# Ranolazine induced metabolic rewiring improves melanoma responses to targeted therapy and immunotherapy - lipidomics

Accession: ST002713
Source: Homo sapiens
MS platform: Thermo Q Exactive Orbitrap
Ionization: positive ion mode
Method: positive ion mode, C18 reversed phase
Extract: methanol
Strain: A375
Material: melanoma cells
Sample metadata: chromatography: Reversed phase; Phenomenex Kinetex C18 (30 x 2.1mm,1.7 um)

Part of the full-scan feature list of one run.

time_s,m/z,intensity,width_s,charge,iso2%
217,253.1801,1.1e5,92,-,-
217,490.3011,1.1e5,19,-,-
217,374.2537,1.0e5,10,-,-
217,532.3485,9.9e4,18,-,-
217,504.3168,9.7e4,19,-,-
217,151.1120,9.6e4,96,-,-
217,163.1119,8.7e4,93,-,-
218,1056.8920,3.8e5,6,-,-
218,369.3275,3.4e5,10,-,-
218,287.2732,3.3e5,9,-,-
218,369.3326,3.2e5,7,-,-
218,137.0963,2.4e5,112,-,-
218,197.2015,2.4e5,108,-,-
218,591.5353,2.4e5,7,-,-
218,171.1018,2.2e5,111,-,-
218,247.2420,2.0e5,9,-,-
218,135.1169,1.9e5,12,-,-
218,229.1952,1.9e5,9,-,-
218,273.2574,1.8e5,10,-,-
218,217.1951,1.7e5,7,-,-
218,177.1277,1.5e5,96,-,-
218,201.1637,1.4e5,10,-,-
218,466.2598,1.4e5,96,-,-
218,255.1594,1.3e5,112,-,-
218,504.3537,1.2e5,18,-,-
218,383.3671,1.2e5,8,-,-
218,488.3223,1.2e5,16,-,-
218,474.3064,1.2e5,18,-,-
218,548.3800,1.1e5,10,-,-
218,163.1481,1.1e5,15,-,-
218,444.2954,1.1e5,19,-,-
218,229.1438,1.1e5,107,-,-
218,225.1125,1.1e5,96,-,-
218,360.2384,1.1e5,14,-,-
218,458.3113,1.1e5,18,-,-
218,534.3639,9.7e4,7,-,-
218,460.2907,9.7e4,23,-,-
218,404.2645,9.5e4,22,-,-
219,945.8628,3.4e5,9,-,-
219,695.6518,2.8e5,5,-,-
